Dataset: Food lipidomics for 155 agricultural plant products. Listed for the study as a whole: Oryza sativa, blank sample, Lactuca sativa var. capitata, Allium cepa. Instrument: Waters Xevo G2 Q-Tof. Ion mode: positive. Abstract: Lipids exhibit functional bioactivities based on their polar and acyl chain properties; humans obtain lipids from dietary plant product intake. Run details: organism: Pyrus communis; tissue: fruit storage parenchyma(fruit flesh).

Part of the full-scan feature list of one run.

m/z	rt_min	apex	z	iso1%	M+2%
783.561	5.60	3.9e2	-	-	-
279.159	5.61	6.3e2	-	-	-
183.145	5.61	3.5e2	-	-	-
664.597	5.61	3.4e2	-	-	-
207.165	5.61	2.5e2	-	-	-
842.669	5.61	8.1e2	-	-	-
167.030	5.61	5.0e2	-	-	-
785.570	5.61	4.5e2	-	-	-
761.584	5.61	4.0e2	-	-	-
711.484	5.61	3.2e2	-	-	-
828.688	5.61	3.2e2	-	-	-
652.662	5.62	6.8e2	-	-	-
139.123	5.62	5.1e2	-	-	-
760.568	5.62	4.4e2	-	-	-
818.640	5.62	3.7e2	-	-	-
815.628	5.62	3.4e2	-	-	-
129.105	5.62	2.8e2	-	-	-
392.297	5.62	2.6e2	-	-	-
760.596	5.62	5.6e2	-	-	-
712.499	5.62	4.2e2	-	-	-
868.702	5.62	3.8e2	-	-	-
640.641	5.62	3.8e2	-	-	-
670.636	5.63	4.3e2	-	-	-
171.151	5.63	3.9e2	-	-	-
829.674	5.63	2.8e2	-	-	-
761.576	5.64	5.9e2	-	-	-
785.591	5.64	5.6e2	-	-	-
861.649	5.64	3.7e2	-	-	-
716.528	5.64	4.5e2	-	-	-
943.553	5.64	4.2e2	-	-	-
395.370	5.64	3.6e2	-	-	-
156.139	5.64	3.5e2	-	-	-
207.155	5.64	2.9e2	-	-	-
595.611	5.64	2.5e2	-	-	-
689.496	5.64	5.9e2	-	-	-
710.462	5.64	5.8e2	-	-	-
788.603	5.64	5.1e2	-	-	-
791.648	5.64	4.2e2	-	-	-
790.645	5.64	3.5e2	-	-	-
638.652	5.64	2.4e2	-	-	-
783.581	5.65	5.1e2	-	-	-
829.687	5.65	2.8e2	-	-	-
695.458	5.65	2.7e2	-	-	-
924.719	5.65	3.3e2	-	-	-
910.702	5.65	2.6e2	-	-	-
786.606	5.66	8.3e2	-	-	-
882.709	5.66	3.9e2	1	86	-
916.542	5.66	3.6e2	-	-	-
857.676	5.66	2.8e2	-	-	-
111.092	5.66	2.7e2	-	-	-
896.727	5.66	8.2e2	1	58	-
759.561	5.66	8.0e2	-	-	-
684.624	5.66	7.9e2	-	-	-
841.702	5.66	6.4e2	-	-	-
869.701	5.66	3.9e2	-	-	-
595.589	5.66	2.7e2	-	-	-
924.734	5.66	2.7e2	-	-	-
338.327	5.66	2.3e2	-	-	-
862.676	5.67	5.8e2	-	-	-
688.465	5.67	3.0e2	-	-	-
651.636	5.67	2.3e2	-	-	-
925.739	5.67	3.0e2	-	-	-
916.584	5.67	2.3e2	-	-	-
697.470	5.67	4.7e2	-	-	-
822.675	5.67	4.6e2	-	-	-
734.627	5.67	4.3e2	-	-	-
876.616	5.67	3.1e2	-	-	-
714.503	5.68	8.1e2	1	48	-
188.956	5.68	7.3e2	-	-	-
787.615	5.68	5.6e2	-	-	-
735.639	5.68	5.0e2	-	-	-
301.217	5.68	4.4e2	-	-	-
857.704	5.68	3.7e2	-	-	-
882.729	5.68	3.4e2	1	74	-
786.589	5.68	7.4e2	1	61	-
704.611	5.68	6.4e2	-	-	-
788.612	5.68	5.1e2	-	-	-
198.161	5.68	3.3e2	-	-	-
875.591	5.68	3.1e2	-	-	-
653.620	5.68	3.1e2	-	-	-
151.122	5.68	3.0e2	-	-	-
844.691	5.68	2.7e2	-	-	-
785.581	5.69	4.1e2	-	-	-
817.653	5.69	3.4e2	-	-	-
279.160	5.69	3.0e2	-	-	-
683.650	5.69	7.5e2	1	50	-
759.569	5.69	6.3e2	-	-	-
705.610	5.69	6.1e2	-	-	-
114.091	5.70	3.4e2	-	-	-
279.155	5.70	2.9e2	-	-	-
125.108	5.70	3.5e2	-	-	-
167.033	5.70	3.3e2	-	-	-
761.602	5.70	3.2e2	-	-	-
693.430	5.70	3.0e2	-	-	-
863.681	5.70	4.6e2	-	-	-
856.683	5.71	6.3e2	-	-	-
828.660	5.71	4.2e2	-	-	-
978.725	5.71	5.0e2	-	-	-
153.131	5.71	3.6e2	-	-	-
149.024	5.72	8.1e2	-	-	-
712.493	5.72	6.0e2	-	-	-
817.641	5.72	3.9e2	-	-	-
788.596	5.72	3.9e2	-	-	-
785.590	5.72	4.3e2	-	-	-
783.562	5.72	3.4e2	-	-	-
874.725	5.73	3.7e2	-	-	-
139.119	5.73	4.0e2	-	-	-
783.601	5.73	3.9e2	-	-	-
207.157	5.73	3.2e2	-	-	-
784.620	5.73	2.8e2	-	-	-
690.503	5.74	4.6e2	-	-	-
788.620	5.74	4.3e2	-	-	-
128.108	5.74	4.0e2	-	-	-
716.525	5.74	5.7e2	-	-	-
671.465	5.74	3.3e2	-	-	-
710.471	5.74	8.3e2	-	-	-
450.363	5.74	5.4e2	-	-	-
156.111	5.74	2.4e2	-	-	-
786.598	5.75	6.6e2	-	-	-
171.148	5.75	5.9e2	-	-	-
710.649	5.75	4.0e2	-	-	-
844.677	5.75	3.6e2	-	-	-
734.621	5.75	3.4e2	-	-	-
916.561	5.75	2.5e2	-	-	-
1048.796	5.75	2.4e2	-	-	-
735.620	5.76	4.6e2	-	-	-
128.113	5.76	3.5e2	-	-	-
817.651	5.76	3.4e2	-	-	-
689.489	5.76	5.0e2	-	-	-
759.553	5.76	4.5e2	-	-	-
338.339	5.76	4.5e2	-	-	-
711.474	5.76	4.3e2	-	-	-
301.212	5.76	3.4e2	-	-	-
171.142	5.77	3.2e2	-	-	-
128.106	5.77	3.4e2	-	-	-
816.670	5.77	5.2e2	-	-	-
711.483	5.77	2.4e2	-	-	-
171.150	5.78	6.4e2	-	-	-
1053.719	5.78	5.1e2	-	-	-
199.167	5.78	4.4e2	-	-	-
895.721	5.78	3.0e2	-	-	-
760.567	5.78	7.5e2	-	-	-
761.560	5.78	2.8e2	-	-	-
190.959	5.79	6.3e2	-	-	-
818.580	5.79	5.4e2	-	-	-
279.153	5.79	5.2e2	-	-	-
716.528	5.80	4.7e2	-	-	-
712.484	5.80	4.7e2	-	-	-
836.634	5.80	4.3e2	-	-	-
1053.757	5.80	3.1e2	-	-	-
338.344	5.80	2.8e2	-	-	-
1046.791	5.80	8.1e2	-	-	-
169.131	5.80	8.0e2	-	-	-
690.493	5.80	7.1e2	-	-	-
783.574	5.80	5.4e2	-	-	-
188.963	5.80	4.8e2	-	-	-
199.171	5.80	3.3e2	-	-	-
759.548	5.80	7.7e2	-	-	-
816.658	5.80	6.1e2	-	-	-
844.669	5.80	5.0e2	-	-	-
129.102	5.80	4.0e2	-	-	-
787.596	5.80	2.5e2	-	-	-
167.029	5.81	3.9e2	-	-	-
761.593	5.81	3.4e2	-	-	-
816.636	5.81	8.2e2	-	-	-
887.572	5.81	6.9e2	-	-	-
759.579	5.81	5.9e2	-	-	-
392.281	5.82	4.7e2	-	-	-
785.572	5.82	4.6e2	-	-	-
169.138	5.82	4.1e2	-	-	-
1051.706	5.82	6.9e2	-	-	-
693.446	5.82	4.7e2	-	-	-
139.125	5.82	2.4e2	-	-	-
889.577	5.83	2.3e2	-	-	-
190.955	5.83	5.7e2	-	-	-
654.551	5.83	3.3e2	-	-	-
137.106	5.83	2.4e2	-	-	-
190.958	5.84	8.3e2	-	-	-
714.507	5.84	8.3e2	-	-	-
195.126	5.84	2.8e2	-	-	-
783.571	5.84	4.8e2	-	-	-
843.626	5.84	3.3e2	-	-	-
573.482	5.84	3.2e2	-	-	-
142.122	5.84	2.8e2	-	-	-
716.503	5.85	4.0e2	-	-	-
785.589	5.85	3.5e2	-	-	-
279.156	5.85	2.7e2	-	-	-
128.107	5.85	7.1e2	-	-	-
782.555	5.85	5.6e2	-	-	-
716.528	5.85	3.2e2	-	-	-
170.154	5.85	3.2e2	-	-	-
706.654	5.85	2.5e2	-	-	-
759.562	5.86	4.1e2	-	-	-
689.480	5.86	3.1e2	-	-	-
836.635	5.86	2.9e2	-	-	-
209.080	5.86	2.8e2	-	-	-
301.214	5.87	3.9e2	-	-	-
835.648	5.87	3.5e2	-	-	-
712.509	5.87	2.9e2	-	-	-
605.551	5.87	2.6e2	-	-	-
